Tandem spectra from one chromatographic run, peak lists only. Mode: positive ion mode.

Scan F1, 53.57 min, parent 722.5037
- dominant (over 70%): 184.0705,359.2530
- major (30 to 70%): 364.2560
- minor (10 to 30%): 91.0530,93.0686,95.0843,119.0839,121.0995,129.0528,131.0837,145.0991,185.0741,266.2802
- trace (up to 10%): 105.0684

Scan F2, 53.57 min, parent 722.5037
- dominant (over 70%): 364.2595
- major (30 to 70%): 359.2637
- minor (10 to 30%): 704.5629
- trace (up to 10%): 184.0201,362.2661,598.6528

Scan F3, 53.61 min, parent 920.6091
- dominant (over 70%): 862.4983,902.3599,903.6481
- major (30 to 70%): 467.3901,615.4185,622.2660,715.8085,737.8044,801.5354,822.8647,833.4177,861.0264,861.6650,874.5312

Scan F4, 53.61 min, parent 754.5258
- dominant (over 70%): 146.9796
- major (30 to 70%): 184.0705,549.4794,571.4606
- minor (10 to 30%): 695.4511
- trace (up to 10%): 439.2152,754.5217

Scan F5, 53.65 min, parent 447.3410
- dominant (over 70%): 141.0911,289.2112
- major (30 to 70%): 307.2517,431.1650
- minor (10 to 30%): 288.3229,343.1127,354.0375,430.2825
- trace (up to 10%): 99.1014,293.3221,315.0942,331.2305,402.1138,429.4678

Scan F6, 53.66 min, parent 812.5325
- dominant (over 70%): 184.0706
- minor (10 to 30%): 207.9950,671.4911
- trace (up to 10%): 120.9645,146.9796,164.0062,185.0741,186.0746,341.2998,605.5371,627.5230,649.5118

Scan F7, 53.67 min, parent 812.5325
- dominant (over 70%): 671.6345,769.6818
- major (30 to 70%): 753.6177
- minor (10 to 30%): 184.0233,627.7448,794.5001
- trace (up to 10%): 207.9576,605.5491,689.6628,710.1624,752.3064,769.0155,793.6483,802.7148

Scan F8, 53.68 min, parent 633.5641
- dominant (over 70%): 95.0843,633.5626
- major (30 to 70%): 109.0997
- minor (10 to 30%): 93.0687,96.0874,97.1000,110.1031,121.0994,123.1151,124.1185,135.1150
- trace (up to 10%): 111.1152,122.1027,137.1303

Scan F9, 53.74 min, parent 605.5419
- dominant (over 70%): 605.5417
- major (30 to 70%): 95.0844,109.0998
- minor (10 to 30%): 97.1000,111.1154,117.0085,121.0995,123.1152,135.1149,247.2386,265.2488
- trace (up to 10%): 137.1305,149.1303,267.2648

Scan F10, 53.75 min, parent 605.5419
- dominant (over 70%): 265.1915
- major (30 to 70%): 267.2505,321.2380,341.2808,575.3435
- minor (10 to 30%): 247.1660,531.6537
- trace (up to 10%): 149.1593,151.1368,163.2047,165.1003,249.1151,323.3941,549.5146

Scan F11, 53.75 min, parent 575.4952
- dominant (over 70%): 575.4952
- major (30 to 70%): 95.0844,109.0998,121.0995,135.1149
- minor (10 to 30%): 97.1000,107.0841,111.1154,117.0084,123.1152,137.1305,149.1303,237.2180,265.2488

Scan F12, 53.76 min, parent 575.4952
- dominant (over 70%): 265.3310
- major (30 to 70%): 135.1482,237.1254,247.2277
- minor (10 to 30%): 137.0922,149.1160,239.2551,307.0504,321.3836,502.4390,518.2521,519.8577,557.2343,562.0158

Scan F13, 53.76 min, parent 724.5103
- dominant (over 70%): 360.2564,361.2596
- major (30 to 70%): 184.0704,359.2527,365.2586,667.2270
- minor (10 to 30%): 91.0530,95.0842,119.0839,129.0525,266.2801,267.2835,364.2563,366.2628

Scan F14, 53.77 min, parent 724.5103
- dominant (over 70%): 364.2300,365.2386
- major (30 to 70%): 360.2599,366.2505,706.5396
- minor (10 to 30%): 359.3011,361.2699
- trace (up to 10%): 267.2473,583.5693,626.4924,667.4485

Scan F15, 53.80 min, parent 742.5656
- dominant (over 70%): 184.1134
- major (30 to 70%): 683.6543
- minor (10 to 30%): 559.6871
- trace (up to 10%): 437.4969,601.5453,682.8842,725.6995

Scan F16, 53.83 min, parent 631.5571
- dominant (over 70%): 631.5562
- major (30 to 70%): 95.0843,109.0997
- minor (10 to 30%): 97.0999,121.0994,123.1151,135.1149
- trace (up to 10%): 93.0686,107.0840,111.1152,137.1305,147.1145,267.2643,291.2640

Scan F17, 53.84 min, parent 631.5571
- dominant (over 70%): 291.3023,341.3855,347.2915
- major (30 to 70%): 273.2562,557.6298
- minor (10 to 30%): 135.1065,149.1086,189.1703,191.1385,235.2702,249.2512,265.2165,305.3636,329.3388

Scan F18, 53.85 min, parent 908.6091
- dominant (over 70%): 849.7422,890.6609
- major (30 to 70%): 718.4901,796.7622,824.4698,848.7827,850.6234,851.5951,876.7373,891.6527
- minor (10 to 30%): 292.2084,649.6730,651.3425,746.3591

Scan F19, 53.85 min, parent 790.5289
- dominant (over 70%): 649.6822,692.6453
- major (30 to 70%): 184.0871,506.4800,628.6450,731.3766
- minor (10 to 30%): 524.2915,702.4048,703.3573,708.1582,772.0181
- trace (up to 10%): 699.7798,783.7158

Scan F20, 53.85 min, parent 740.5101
- dominant (over 70%): 184.0705
- major (30 to 70%): 313.2692,599.4940
- minor (10 to 30%): 95.0843,203.1763
- trace (up to 10%): 91.0530,105.0685,109.0997,119.0839,123.1151,133.0993,239.2333,330.2745,367.2792

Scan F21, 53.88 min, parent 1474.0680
- dominant (over 70%): 716.5920,758.5940
- minor (10 to 30%): 715.7816,730.6261,742.6819,759.5798,772.7278
- trace (up to 10%): 690.8287,714.6138,732.7500,740.6489,899.7278,941.6930,1343.8741

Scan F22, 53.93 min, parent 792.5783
- dominant (over 70%): 184.0104
- minor (10 to 30%): 651.7298
- trace (up to 10%): 609.6120,612.7318,783.9827

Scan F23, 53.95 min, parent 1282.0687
- dominant (over 70%): 796.4788,1027.4413
- major (30 to 70%): 727.2204,1078.9885,1120.9768,1168.6573
- minor (10 to 30%): 288.7260,298.2603,411.8044,820.7957,895.7256,909.3055,1239.0992,1278.6681

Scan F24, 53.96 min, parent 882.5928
- dominant (over 70%): 184.0703
- minor (10 to 30%): 308.0001,502.3205
- trace (up to 10%): 104.1056,124.9979,308.0606,478.3210,504.3340

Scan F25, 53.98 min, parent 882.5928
- dominant (over 70%): 822.5812
- minor (10 to 30%): 184.0399,478.4543,502.3493,626.3679,795.6014,823.4950
- trace (up to 10%): 307.8831,480.5609,504.1734,721.4344,821.3645,826.1174,864.7306

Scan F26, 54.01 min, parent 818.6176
- dominant (over 70%): 184.0063
- major (30 to 70%): 633.7197,759.5581
- minor (10 to 30%): 605.6802,677.6744,760.4910,800.7366,801.7086
- trace (up to 10%): 631.6801,635.6106,651.4536,720.6100,758.6306,789.5951

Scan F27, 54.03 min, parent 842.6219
- dominant (over 70%): 184.0448
- minor (10 to 30%): 783.6581,824.5747
- trace (up to 10%): 504.5550,556.6353,560.3853,600.2111,659.6874,754.5271,825.2114

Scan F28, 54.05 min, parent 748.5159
- dominant (over 70%): 390.2322
- minor (10 to 30%): 183.9820,359.2386,563.5723,730.5481
- trace (up to 10%): 388.3159,607.5778

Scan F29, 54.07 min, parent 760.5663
- dominant (over 70%): 184.0103
- minor (10 to 30%): 185.0121,186.0210

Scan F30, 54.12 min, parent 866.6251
- dominant (over 70%): 808.5955
- major (30 to 70%): 782.7240,807.7136,849.6509
- minor (10 to 30%): 208.2280,352.2595,504.1352,611.2725,649.5803,684.3387,725.6937,780.8933,781.9797,811.4849

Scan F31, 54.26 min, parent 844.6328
- dominant (over 70%): 184.0343
- minor (10 to 30%): 185.1124,659.6298,757.6764,784.6289,785.5348,801.6816,826.6946
- trace (up to 10%): 341.2933,473.0587,603.6506,746.5435,798.6873,831.9677

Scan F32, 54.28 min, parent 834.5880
- dominant (over 70%): 183.9628
- minor (10 to 30%): 817.2358
- trace (up to 10%): 184.9989,207.8927,522.4419,649.7675,676.6085,747.3175,815.8501

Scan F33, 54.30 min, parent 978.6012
- dominant (over 70%): 784.5765,946.6450,960.3030
- major (30 to 70%): 391.3631,575.4366,741.5721,776.5247,805.6923,813.4574,816.6373,918.4001,954.1893,960.9880,969.4027

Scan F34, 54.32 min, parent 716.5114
- dominant (over 70%): 184.0545
- major (30 to 70%): 575.8816
- minor (10 to 30%): 533.6443
- trace (up to 10%): 504.5874,507.4838,548.4489,552.6826,593.5488,670.9907,685.6735

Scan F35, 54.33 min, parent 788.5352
- dominant (over 70%): 184.0705
- minor (10 to 30%): 164.0060,185.0741,186.0748,647.4911
- trace (up to 10%): 120.9645,625.5084

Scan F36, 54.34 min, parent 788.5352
- dominant (over 70%): 603.5629
- major (30 to 70%): 647.5500,745.5713
- minor (10 to 30%): 183.9916
- trace (up to 10%): 665.6467,690.5925,729.6066

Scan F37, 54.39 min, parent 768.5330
- dominant (over 70%): 627.5872,709.5892
- major (30 to 70%): 184.0116
- minor (10 to 30%): 626.4792
- trace (up to 10%): 185.0573,506.3175,554.3777,585.5879,708.4146,739.8005,752.9968

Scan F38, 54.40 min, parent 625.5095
- dominant (over 70%): 339.2843
- major (30 to 70%): 91.0530,93.0687,95.0843,105.0685,109.0997,119.0839,121.0995,133.0993,135.1149
- minor (10 to 30%): 97.0999,107.0841,203.1763,625.5099

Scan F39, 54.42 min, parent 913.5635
- dominant (over 70%): 653.5773
- major (30 to 70%): 282.9440
- minor (10 to 30%): 631.5822
- trace (up to 10%): 671.5798

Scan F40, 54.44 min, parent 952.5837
- dominant (over 70%): 692.7249,934.9598
- major (30 to 70%): 892.9556
- minor (10 to 30%): 303.0192,311.3870,438.4529,477.4008,638.4203,670.5543,857.8413,893.6113,919.4791,923.5099,932.7931

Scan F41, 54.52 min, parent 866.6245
- dominant (over 70%): 781.6135,807.6071,848.5748
- major (30 to 70%): 648.3951,683.5426,806.6851
- minor (10 to 30%): 207.9058,533.4183,577.7396,584.3025,659.6585,768.5367,779.4510,821.7357

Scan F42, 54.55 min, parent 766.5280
- dominant (over 70%): 339.2847,625.5100
- major (30 to 70%): 184.0707
- minor (10 to 30%): 95.0844,119.0840,121.0996,135.1150,203.1764,265.2490,330.2749
- trace (up to 10%): 91.0531,105.0686,109.0998,133.0993

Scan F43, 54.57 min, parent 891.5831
- dominant (over 70%): 806.7302,832.6985
- major (30 to 70%): 831.6372,873.6584
- minor (10 to 30%): 631.5131,708.4669,718.5188,745.9800,780.4728,807.5596,809.6531,833.4124,835.6096
- trace (up to 10%): 542.3250

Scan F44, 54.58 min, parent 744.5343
- dominant (over 70%): 603.5758
- minor (10 to 30%): 184.0063,602.6037
- trace (up to 10%): 601.5378

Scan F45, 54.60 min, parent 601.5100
- dominant (over 70%): 95.0843
- major (30 to 70%): 93.0687,107.0841,109.0998,121.0995,135.1149
- minor (10 to 30%): 91.0531,97.0999,111.1154,123.1152,133.0993,137.1305,147.1147,149.1303

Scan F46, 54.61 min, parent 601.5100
- dominant (over 70%): 265.2610
- major (30 to 70%): 263.2679,319.2697,321.2997,527.6052
- minor (10 to 30%): 135.0643,147.0840,163.1948,177.2097,245.2267,247.2719,266.2399,545.6321
- trace (up to 10%): 509.6846

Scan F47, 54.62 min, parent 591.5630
- dominant (over 70%): 309.1636
- major (30 to 70%): 281.2091
- minor (10 to 30%): 155.1534,169.1057,179.0308,183.2047,225.2767,247.2742,251.2076,253.2632,321.3782,337.1245,349.3795,572.9559

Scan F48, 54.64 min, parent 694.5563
- dominant (over 70%): 184.0704
- minor (10 to 30%): 185.0740,186.0746

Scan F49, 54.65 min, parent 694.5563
- dominant (over 70%): 184.0146
- minor (10 to 30%): 184.9987,186.0902

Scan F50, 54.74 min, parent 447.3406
- dominant (over 70%): 141.1485,431.2032
- major (30 to 70%): 289.2526,307.2734
- minor (10 to 30%): 85.0107,251.2391,355.3713,391.4025,429.5049
- trace (up to 10%): 165.1889,172.1912,195.1510,288.3108,333.2770

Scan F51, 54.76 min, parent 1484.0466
- dominant (over 70%): 601.5322,602.5460,742.5811
- major (30 to 70%): 743.5544
- minor (10 to 30%): 692.5679
- trace (up to 10%): 693.6448,791.6564,792.6619,793.6967

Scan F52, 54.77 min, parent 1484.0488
- dominant (over 70%): 601.5343,742.5716
- minor (10 to 30%): 692.6927
- trace (up to 10%): 602.2053,693.7261,741.6169,768.7299,790.7002,791.7248

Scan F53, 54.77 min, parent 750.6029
- dominant (over 70%): 184.0704
- minor (10 to 30%): 185.0740,186.0747
- trace (up to 10%): 95.0842,124.9980,187.0783

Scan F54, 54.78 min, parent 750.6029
- dominant (over 70%): 183.9936,609.5725
- minor (10 to 30%): 185.0630,185.9984,364.3772,390.3797,732.6138
- trace (up to 10%): 269.2612,391.3910,392.3086,495.4231,565.5607,625.6051,691.5256

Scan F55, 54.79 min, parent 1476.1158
- dominant (over 70%): 692.5724,784.6049
- minor (10 to 30%): 691.6766,706.5532,717.5829,759.6184,785.5784,798.6178,967.6375
- trace (up to 10%): 690.5390,716.5732,758.6864,786.7036,1417.0310

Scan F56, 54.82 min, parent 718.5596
- dominant (over 70%): 184.0371
- minor (10 to 30%): 185.0541
- trace (up to 10%): 186.1436,477.4478

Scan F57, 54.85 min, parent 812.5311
- dominant (over 70%): 753.5184
- minor (10 to 30%): 208.0113,605.7240,714.7427,725.6523
- trace (up to 10%): 627.7233,629.6294,754.5597

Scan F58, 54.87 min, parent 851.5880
- dominant (over 70%): 769.6750,792.7419
- major (30 to 70%): 591.6763,666.6097,764.5127,808.5984
- minor (10 to 30%): 307.3053,321.1545,587.4447,679.7842,693.7335,710.5625,791.4362,833.1113

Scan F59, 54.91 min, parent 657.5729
- dominant (over 70%): 657.5715
- major (30 to 70%): 93.0687,95.0843,109.0997
- minor (10 to 30%): 91.0530,97.0999,107.0841,121.0995,123.1152,135.1149,205.1918
- trace (up to 10%): 105.0684,111.1153,149.1302

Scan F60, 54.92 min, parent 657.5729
- dominant (over 70%): 341.3352,373.3415
- major (30 to 70%): 299.3397
- minor (10 to 30%): 145.0272,201.1839,205.2415,267.3185,317.2954,355.2972,366.1961,367.3716,583.6804
- trace (up to 10%): 245.1946,345.2586

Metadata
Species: Homo sapiens
Instrument: LTQ Orbitrap Velos
Run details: strain: Calu-3; method: lipidomics LC-MS/MS, positive mode, C18 column, LTQ Orbitrap Velos; treatment: pandemic H1N1 influenza virus (Cal04); extract: MPLEx chloroform/methanol, organic phase (lipids); time: 48 h; material: cultured lung cells, lipid extract
Title: Human Calu-3 cell lipidome response to H1N1
Repository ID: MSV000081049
